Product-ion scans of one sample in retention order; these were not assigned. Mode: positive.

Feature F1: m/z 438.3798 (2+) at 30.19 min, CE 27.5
mz	Relative
66.3645	0.13
80.9485	0.45
89.0603	0.85
90.9772	0.39
98.9194	0.06
107.0707	0.08
107.9673	0.25
133.0862	1.00
149.1174	0.15
151.0967	0.13
158.9644	0.25
177.1123	0.18
195.1230	0.09
216.9230	0.37
226.9518	0.11
227.2010	0.07
239.1492	0.93
243.9421	0.08

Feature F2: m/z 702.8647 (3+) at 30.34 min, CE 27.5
mz	Relative
158.9643	0.12
226.9518	1.00
294.9397	0.04
362.9268	0.17

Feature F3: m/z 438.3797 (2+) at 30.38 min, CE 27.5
mz	Relative
71.0863	0.07
80.9486	0.40
89.0603	0.79
90.9773	0.33
96.9636	0.15
98.9196	0.06
107.0708	0.08
107.9672	0.25
133.0862	1.00
149.1175	0.14
151.0965	0.09
158.9644	0.23
177.1126	0.19
195.1232	0.12
216.9229	0.33
226.9520	0.10
239.1492	0.70
243.9422	0.07

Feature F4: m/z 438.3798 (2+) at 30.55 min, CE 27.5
mz	Relative
66.3640	0.10
80.9485	0.39
89.0603	0.83
90.9772	0.31
96.9646	0.07
107.0707	0.08
107.9672	0.25
133.0862	1.00
149.1174	0.14
151.0967	0.09
158.9643	0.24
175.9547	0.08
177.1125	0.19
195.1231	0.07
216.9230	0.38
226.9518	0.10
227.2007	0.08
239.1491	0.67

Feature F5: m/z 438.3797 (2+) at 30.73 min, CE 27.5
mz	Relative
66.3642	0.11
80.9485	0.44
89.0603	0.76
90.9772	0.32
96.9631	0.06
107.0706	0.09
107.9673	0.23
133.0862	1.00
149.1173	0.13
151.0969	0.13
158.9643	0.26
175.9544	0.05
177.1122	0.21
195.1230	0.07
216.9230	0.44
226.9514	0.11
239.1491	0.83
243.9418	0.09

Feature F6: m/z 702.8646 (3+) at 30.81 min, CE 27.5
mz	Relative
158.9643	0.12
226.9517	1.00
294.9394	0.07
362.9267	0.17

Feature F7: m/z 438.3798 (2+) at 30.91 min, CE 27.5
mz	Relative
66.3653	0.07
80.9485	0.38
89.0603	0.75
90.9772	0.38
96.9642	0.06
107.0708	0.06
107.9672	0.24
133.0862	1.00
149.1174	0.12
151.0966	0.12
158.9643	0.19
175.9545	0.07
177.1123	0.17
216.9230	0.30
226.9520	0.11
227.2008	0.06
239.1491	0.77
243.9423	0.07

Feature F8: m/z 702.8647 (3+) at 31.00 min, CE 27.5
mz	Relative
158.9643	0.13
226.9517	1.00
294.9393	0.06
362.9265	0.18

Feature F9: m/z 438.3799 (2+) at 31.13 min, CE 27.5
mz	Relative
65.8068	0.21
80.9485	0.41
89.0603	0.83
90.9772	0.33
96.9637	0.08
107.9672	0.28
133.0861	1.00
149.1176	0.09
151.0968	0.10
158.9643	0.20
175.9545	0.07
177.1123	0.19
195.1230	0.07
216.9230	0.35
226.9517	0.15
227.2007	0.07
239.1491	0.88
243.9418	0.10

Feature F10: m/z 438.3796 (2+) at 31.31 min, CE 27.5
mz	Relative
65.6090	0.10
65.6110	0.16
71.0863	0.06
80.9485	0.41
89.0603	0.79
90.9772	0.32
107.0707	0.08
107.9672	0.21
133.0862	1.00
149.1175	0.08
151.0965	0.13
158.9644	0.23
177.1124	0.19
195.1229	0.07
216.9230	0.38
226.9517	0.12
239.1492	0.76
243.9419	0.07

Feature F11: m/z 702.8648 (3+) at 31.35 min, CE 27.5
mz	Relative
158.9643	0.12
226.9518	1.00
294.9395	0.04
362.9266	0.17

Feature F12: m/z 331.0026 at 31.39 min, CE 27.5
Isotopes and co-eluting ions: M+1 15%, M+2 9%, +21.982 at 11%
mz	Relative
80.9485	0.05
96.9630	0.05
98.9847	1.00
159.0419	0.31
174.9927	0.05
176.9894	0.08

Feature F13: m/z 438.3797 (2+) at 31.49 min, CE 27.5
mz	Relative
66.3638	0.12
71.0862	0.07
80.9484	0.40
89.0603	0.79
90.9772	0.36
107.0708	0.08
107.9672	0.27
133.0862	1.00
149.1172	0.13
151.0965	0.13
158.9642	0.28
177.1124	0.17
195.1231	0.08
216.9228	0.29
226.9517	0.10
227.2009	0.06
239.1491	0.81
243.9422	0.06

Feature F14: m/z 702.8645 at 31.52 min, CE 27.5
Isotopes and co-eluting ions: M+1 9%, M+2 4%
mz	Relative
89.0603	0.08
90.9771	0.15
133.0862	0.05
158.9643	0.24
226.9517	1.00

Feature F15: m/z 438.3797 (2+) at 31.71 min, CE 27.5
mz	Relative
65.7486	0.10
65.7506	0.13
71.0863	0.06
80.9485	0.37
89.0603	0.85
90.9772	0.31
107.9673	0.24
133.0862	1.00
149.1175	0.09
151.0967	0.09
158.9644	0.20
177.1125	0.21
195.1233	0.08
216.9229	0.34
226.9514	0.12
227.2011	0.07
239.1491	0.81
243.9421	0.06

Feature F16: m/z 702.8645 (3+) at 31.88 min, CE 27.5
mz	Relative
158.9643	0.13
226.9518	1.00
294.9393	0.06
362.9266	0.16

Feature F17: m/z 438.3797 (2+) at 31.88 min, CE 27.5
mz	Relative
65.6877	0.25
80.9484	0.35
89.0602	0.90
90.9772	0.30
96.9638	0.10
107.9672	0.27
133.0861	1.00
149.1175	0.12
151.0968	0.11
158.9642	0.22
175.9544	0.06
177.1123	0.20
195.1232	0.09
216.9228	0.34
226.9518	0.07
227.2008	0.06
239.1490	0.75
243.9421	0.08

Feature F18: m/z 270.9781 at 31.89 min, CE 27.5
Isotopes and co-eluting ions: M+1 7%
mz	Relative
135.0031	1.00

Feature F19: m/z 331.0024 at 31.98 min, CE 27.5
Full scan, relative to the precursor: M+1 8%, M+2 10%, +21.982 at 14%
mz	Relative
80.9485	0.04
98.9847	1.00
159.0419	0.31
174.9923	0.05
176.9893	0.09

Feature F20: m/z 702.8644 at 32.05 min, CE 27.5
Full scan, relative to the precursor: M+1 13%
mz	Relative
89.0603	0.06
90.9771	0.14
133.0864	0.05
158.9642	0.25
226.9516	1.00
362.9270	0.04

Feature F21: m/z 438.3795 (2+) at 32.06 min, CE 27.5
mz	Relative
65.6816	0.24
80.9485	0.44
89.0603	0.85
90.9772	0.32
96.9643	0.10
107.9672	0.28
133.0862	1.00
149.1175	0.12
151.0967	0.08
158.9642	0.23
175.9547	0.08
177.1124	0.22
195.1231	0.10
216.9229	0.38
226.9518	0.11
227.2008	0.06
239.1490	0.82
243.9420	0.09

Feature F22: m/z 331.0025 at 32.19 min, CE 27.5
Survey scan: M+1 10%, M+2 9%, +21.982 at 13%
mz	Relative
98.9847	1.00
159.0419	0.24
174.9928	0.05
176.9894	0.10

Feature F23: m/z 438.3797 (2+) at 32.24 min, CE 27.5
mz	Relative
65.5834	0.24
80.9485	0.45
85.1018	0.06
89.0603	0.80
90.9772	0.31
96.9631	0.09
107.9673	0.21
133.0862	1.00
149.1173	0.11
151.0967	0.10
158.9643	0.21
175.9548	0.06
177.1124	0.17
195.1228	0.09
216.9230	0.34
226.9516	0.11
239.1490	0.69
243.9419	0.06

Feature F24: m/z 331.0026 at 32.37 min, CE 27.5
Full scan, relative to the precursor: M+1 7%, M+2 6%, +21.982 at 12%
mz	Relative
80.9485	0.04
98.9847	1.00
159.0419	0.25
174.9922	0.05
176.9894	0.10

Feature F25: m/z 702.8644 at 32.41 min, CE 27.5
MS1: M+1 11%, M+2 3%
mz	Relative
89.0603	0.05
90.9771	0.15
133.0862	0.05
158.9643	0.22
226.9517	1.00
362.9273	0.04

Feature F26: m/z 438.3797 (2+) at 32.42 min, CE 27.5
mz	Relative
66.3662	0.09
80.9485	0.44
89.0603	0.88
90.9772	0.30
96.9636	0.07
107.0708	0.07
107.9672	0.28
133.0862	1.00
149.1175	0.15
151.0968	0.09
158.9643	0.29
175.9545	0.06
177.1123	0.19
195.1229	0.10
216.9229	0.33
226.9513	0.12
239.1491	0.77
243.9420	0.07

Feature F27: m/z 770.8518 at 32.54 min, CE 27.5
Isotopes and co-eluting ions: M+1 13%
mz	Relative
90.9771	0.13
158.9642	0.18
226.9517	1.00
362.9265	0.08

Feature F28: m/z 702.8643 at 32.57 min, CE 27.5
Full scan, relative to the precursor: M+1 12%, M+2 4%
mz	Relative
90.9771	0.13
158.9643	0.22
226.9516	1.00
362.9265	0.04

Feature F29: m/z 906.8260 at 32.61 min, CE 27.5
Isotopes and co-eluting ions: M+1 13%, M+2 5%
mz	Relative
90.9771	0.11
158.9642	0.13
226.9517	1.00
294.9392	0.07
362.9266	0.26
430.9144	0.11

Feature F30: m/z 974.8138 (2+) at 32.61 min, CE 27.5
mz	Relative
158.9642	0.10
226.9517	1.00
294.9393	0.12
362.9266	0.64
430.9144	0.45
498.9019	0.08
566.8892	0.05

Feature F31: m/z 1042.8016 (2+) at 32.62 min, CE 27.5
mz	Relative
158.9643	0.11
226.9517	1.00
294.9392	0.13
362.9266	0.77
430.9145	0.71
498.9019	0.15
566.8893	0.09
634.8766	0.04
702.8643	0.04

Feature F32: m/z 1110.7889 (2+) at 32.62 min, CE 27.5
mz	Relative
158.9642	0.12
226.9517	1.00
294.9393	0.16
362.9266	0.88
430.9144	0.97
498.9019	0.24
566.8891	0.16
634.8762	0.07
702.8640	0.06
770.8510	0.05

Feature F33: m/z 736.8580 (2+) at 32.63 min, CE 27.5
mz	Relative
158.9643	0.32
226.9517	1.00
294.9393	0.07
362.9267	0.35
430.9144	0.26
498.9018	0.05

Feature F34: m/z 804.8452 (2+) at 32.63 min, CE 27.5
mz	Relative
158.9643	0.32
226.9517	1.00
294.9391	0.08
362.9265	0.40
430.9143	0.39
498.9020	0.10
566.8894	0.07

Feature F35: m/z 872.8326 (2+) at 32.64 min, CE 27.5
mz	Relative
158.9643	0.31
226.9517	1.00
294.9392	0.08
362.9266	0.45
430.9144	0.51
498.9020	0.15
566.8893	0.15
573.4882	0.06
575.5038	0.11
599.5045	0.05
601.5189	0.05
634.8772	0.08
702.8636	0.04

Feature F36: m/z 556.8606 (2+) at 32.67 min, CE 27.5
mz	Relative
80.9485	0.15
89.0603	0.13
90.9771	0.22
96.9623	0.05
96.9659	0.05
133.0862	0.14
158.9643	0.32
198.9568	0.09
216.9229	0.96
226.9517	1.00

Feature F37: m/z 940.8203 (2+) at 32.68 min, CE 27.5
mz	Relative
158.9644	0.31
226.9518	1.00
294.9394	0.07
362.9266	0.45
430.9145	0.57
498.9026	0.18
566.8892	0.18
634.8763	0.12
702.8627	0.11
770.8524	0.05

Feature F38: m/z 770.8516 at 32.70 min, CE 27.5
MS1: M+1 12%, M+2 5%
mz	Relative
90.9771	0.12
158.9643	0.18
226.9517	1.00
362.9266	0.11

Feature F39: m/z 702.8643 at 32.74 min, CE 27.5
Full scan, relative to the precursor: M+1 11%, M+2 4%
mz	Relative
90.9771	0.13
158.9643	0.21
226.9518	1.00
362.9269	0.05

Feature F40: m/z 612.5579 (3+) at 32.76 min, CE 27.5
mz	Relative
133.0859	0.09
158.9644	0.19
204.9571	0.07
226.9517	0.45
265.2529	0.08
272.9451	0.49
313.2740	0.59
339.2896	0.54
340.9319	0.07
577.5195	1.00

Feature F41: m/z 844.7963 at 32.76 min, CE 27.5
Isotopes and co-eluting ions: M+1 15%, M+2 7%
mz	Relative
90.9772	0.10
96.9652	0.06
158.9643	0.09
164.9205	0.04
226.9520	0.09
232.9081	0.22
300.8957	1.00
368.8831	0.69
436.8709	0.44
504.8580	0.10

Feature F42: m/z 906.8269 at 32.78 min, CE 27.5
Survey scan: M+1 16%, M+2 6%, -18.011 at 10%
mz	Relative
90.9771	0.11
95.0861	0.04
96.9649	0.05
158.9644	0.10
226.9518	1.00
294.9391	0.05
362.9267	0.26
430.9147	0.07
605.5496	0.05

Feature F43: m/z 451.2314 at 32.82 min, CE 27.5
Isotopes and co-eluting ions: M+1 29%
mz	Relative
50.0240	0.01
56.9255	0.01
67.0551	0.02
85.0575	0.02
86.9606	0.02
89.0603	0.02
96.9634	0.06
96.9663	0.02
120.9877	0.03
164.9209	0.05
260.8134	0.01
306.8516	0.04
308.8478	0.02
316.2378	0.02
391.8744	0.02
451.2311	1.00

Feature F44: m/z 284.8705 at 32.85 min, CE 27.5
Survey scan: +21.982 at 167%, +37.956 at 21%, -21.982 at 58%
mz	Relative
164.9207	1.00

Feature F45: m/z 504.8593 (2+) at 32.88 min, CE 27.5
mz	Relative
96.9629	0.08
164.9206	0.20
232.9081	1.00
300.8955	0.68
368.8223	0.46
368.8818	0.05

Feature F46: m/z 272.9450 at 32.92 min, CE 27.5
mz	Relative
90.9772	1.00
96.9650	0.05

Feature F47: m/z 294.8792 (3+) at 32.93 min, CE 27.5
mz	Relative
90.9773	0.10
158.9643	0.06
164.9208	1.00
226.8911	0.07
244.9017	0.11
277.2164	0.06
286.9486	0.13

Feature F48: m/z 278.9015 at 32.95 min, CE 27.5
mz	Relative
80.9485	0.13
81.0706	0.05
95.0861	0.04
96.9647	0.04
149.0235	0.08
164.9208	1.00

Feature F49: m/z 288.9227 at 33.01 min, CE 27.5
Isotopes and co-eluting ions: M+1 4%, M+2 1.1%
mz	Relative
90.9773	1.00
220.9348	0.13

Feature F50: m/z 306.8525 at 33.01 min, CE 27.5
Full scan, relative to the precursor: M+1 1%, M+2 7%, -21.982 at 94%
mz	Relative
96.9640	0.05
164.9208	1.00
306.8519	0.08

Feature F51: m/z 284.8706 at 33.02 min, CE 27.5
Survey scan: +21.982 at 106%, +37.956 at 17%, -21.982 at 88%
mz	Relative
164.9208	1.00

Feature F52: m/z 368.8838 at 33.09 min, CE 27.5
mz	Relative
90.9772	0.06
96.9629	0.12
164.9208	0.92
232.8976	0.06
232.9082	0.45
277.2176	0.05
300.8353	0.37
313.3181	0.04
318.8459	1.00
327.0783	0.26
336.8563	0.11
341.8619	0.17
360.8927	0.95

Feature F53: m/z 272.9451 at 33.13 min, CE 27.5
mz	Relative
90.9773	1.00
96.9650	0.07
204.9573	0.05

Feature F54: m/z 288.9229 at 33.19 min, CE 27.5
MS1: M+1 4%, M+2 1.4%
mz	Relative
90.9773	1.00
220.9348	0.13

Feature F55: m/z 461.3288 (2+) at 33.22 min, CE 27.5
mz	Relative
66.3642	0.40
66.3660	0.28
66.3676	0.15
80.9485	0.17
87.0447	0.18
89.0604	1.00
96.9638	0.32
107.0707	0.13
107.0861	0.21
119.0860	0.13
121.1016	0.21
133.0863	0.92
135.1171	0.90
149.1174	0.16
164.9208	0.17
177.1124	0.32
191.1796	0.18
278.9012	0.14

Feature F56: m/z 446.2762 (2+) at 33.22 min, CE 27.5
mz	Relative
66.3723	0.89
83.0862	0.43
89.0603	0.37
96.9637	0.58
103.0396	0.31
111.0446	0.32
129.0550	0.98
133.0861	0.27
147.0656	0.76
183.1019	0.26
201.1123	0.99
211.1332	0.91
229.1439	1.00
283.1909	0.28
289.2015	0.34
310.8529	0.30
411.3111	0.25
429.2483	0.60

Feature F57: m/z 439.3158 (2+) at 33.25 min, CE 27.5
mz	Relative
65.6623	0.96
81.0706	0.11
83.0861	0.12
89.0603	1.00
95.0863	0.09
96.9633	0.36
107.0706	0.17
107.0860	0.16
109.1017	0.10
121.1015	0.16
133.0862	0.99
135.1171	0.84
149.1173	0.13
177.1125	0.21
191.1796	0.22
239.1492	0.14
318.8458	0.10
327.2023	0.21

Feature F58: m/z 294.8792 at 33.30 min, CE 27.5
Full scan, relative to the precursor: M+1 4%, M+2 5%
mz	Relative
96.9650	0.09
164.9207	1.00
226.8913	0.06
244.9017	0.08
286.9484	0.12

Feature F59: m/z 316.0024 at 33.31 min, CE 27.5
mz	Relative
51.0206	0.08
57.9057	0.10
65.8947	1.00
87.0448	0.15
91.9528	0.09
96.9644	0.42
105.1268	0.09
119.9168	0.08
165.9742	0.08
204.1724	0.08
232.9288	0.15
246.1128	0.25
250.9386	0.13
266.2705	0.08
274.1074	0.99
286.1718	0.09
311.2651	0.10

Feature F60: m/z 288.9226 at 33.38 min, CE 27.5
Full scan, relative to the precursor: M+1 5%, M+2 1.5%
mz	Relative
90.9773	1.00
96.9628	0.04
220.9349	0.15

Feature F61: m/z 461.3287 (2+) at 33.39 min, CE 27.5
mz	Relative
66.3633	0.22
66.3653	0.21
80.9484	0.08
87.0446	0.10
89.0603	1.00
89.3260	0.08
93.0706	0.09
96.9627	0.11
96.9654	0.10
107.0859	0.15
109.1018	0.11
121.1015	0.21
133.0862	0.84
135.1171	0.91
149.1175	0.17
177.1123	0.23
191.1797	0.21
730.9855	0.08

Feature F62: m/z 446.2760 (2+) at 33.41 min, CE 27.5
mz	Relative
66.3914	0.88
83.0862	0.41
89.0602	0.55
96.9632	0.39
101.0601	0.26
103.0396	0.21
111.0444	0.27
129.0550	0.88
133.0861	0.38
135.1172	0.18
147.0654	0.74
183.1019	0.30
201.1124	0.48
211.1331	0.55
229.1438	1.00
289.2013	0.17
411.2387	0.19
429.2484	0.36

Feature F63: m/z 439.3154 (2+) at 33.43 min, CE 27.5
mz	Relative
66.1075	0.17
66.1094	0.26
81.0704	0.16
83.0863	0.11
89.0603	1.00
90.9772	0.07
96.9635	0.19
107.0859	0.14
121.1015	0.13
133.0862	0.78
135.1170	0.80
149.1174	0.12
177.1125	0.15
191.1799	0.26
195.1235	0.10
239.1492	0.11
327.2009	0.09
360.8926	0.11

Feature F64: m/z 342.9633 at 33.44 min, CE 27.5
mz	Relative
82.9455	0.18
96.9623	0.09
96.9658	0.08
240.2323	1.00

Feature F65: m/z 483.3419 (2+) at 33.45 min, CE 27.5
mz	Relative
89.0603	1.00
96.9627	0.25
96.9661	0.12
107.0860	0.14
109.1016	0.09
121.1015	0.23
133.0862	0.99
135.1171	0.81
144.4065	0.08
149.1174	0.18
149.1328	0.07
177.1123	0.28
191.1797	0.21
239.1495	0.07
327.2013	0.09
547.3434	0.07
764.3759	0.08
779.6089	0.08

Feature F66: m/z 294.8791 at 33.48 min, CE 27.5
mz	Relative
96.9223	0.05
164.9208	1.00
226.8910	0.06
244.9014	0.10
286.9491	0.11

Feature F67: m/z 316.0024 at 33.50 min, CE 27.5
mz	Relative
67.0100	0.06
87.0446	0.12
92.0097	0.08
96.9639	0.22
152.1424	0.08
171.1186	0.07
221.1527	0.07
228.1026	0.08
246.1128	0.22
259.7205	0.06
274.1078	1.00
292.9853	0.08
296.7649	0.07

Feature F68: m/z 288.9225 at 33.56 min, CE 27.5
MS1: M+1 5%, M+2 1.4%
mz	Relative
90.9773	1.00
96.9634	0.05
220.9348	0.13

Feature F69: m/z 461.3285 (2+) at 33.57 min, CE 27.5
mz	Relative
66.4264	0.18
66.4284	0.17
80.9485	0.13
83.0861	0.11
87.0445	0.08
89.0603	1.00
96.9647	0.14
107.0860	0.23
121.1014	0.21
133.0862	0.99
135.1171	0.82
149.1176	0.18
149.1325	0.09
177.1124	0.27
191.1798	0.21
195.1231	0.09
283.1753	0.09
371.2273	0.11

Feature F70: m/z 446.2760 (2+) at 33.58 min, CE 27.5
mz	Relative
66.3642	0.65
66.3662	0.50
83.0862	0.33
89.0603	0.48
96.9645	0.52
103.0391	0.32
111.0445	0.28
129.0549	1.00
133.0862	0.30
135.1169	0.27
147.0655	0.79
183.1021	0.41
201.1123	0.84
211.1332	0.64
229.1435	0.94
301.2024	0.28
357.1914	0.34
429.2492	0.54

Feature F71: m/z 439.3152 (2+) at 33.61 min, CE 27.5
mz	Relative
65.7108	0.10
65.7127	0.64
81.0704	0.10
83.0861	0.16
89.0603	0.91
93.0702	0.10
96.9645	0.30
107.0706	0.14
107.0858	0.14
121.1015	0.13
133.0861	1.00
135.1169	0.81
149.1176	0.15
149.1327	0.16
177.1123	0.24
191.1798	0.29
239.1491	0.19
318.8455	0.13

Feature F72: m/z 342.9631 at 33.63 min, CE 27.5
mz	Relative
80.9485	0.05
82.9456	0.21
96.9632	0.16
240.2325	1.00

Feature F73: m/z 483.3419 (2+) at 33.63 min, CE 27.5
mz	Relative
80.9484	0.09
83.0862	0.12
89.0603	0.94
96.9639	0.23
107.0707	0.08
107.0859	0.21
107.5387	0.07
121.1015	0.14
121.8323	0.07
133.0863	1.00
135.1170	0.75
149.1173	0.10
177.1123	0.28
191.1798	0.17
239.1498	0.10
327.2018	0.08
525.4030	0.07
643.5933	0.07

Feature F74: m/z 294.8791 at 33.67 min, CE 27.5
mz	Relative
59.0500	0.04
164.9208	1.00
226.8914	0.07
244.9017	0.10
286.9485	0.08

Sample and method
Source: Homo sapiens
Acquired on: Thermo Q Exactive Orbitrap
This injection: extract: hexane phase (neutral lipids); clinical group: healthy; material: adipose tissue; sample source: Abdominal WAT; chromatography: Reversed phase; Thermo Accucore C18 (150 x 2.1mm,2.6um); extraction phase: HEX
Project: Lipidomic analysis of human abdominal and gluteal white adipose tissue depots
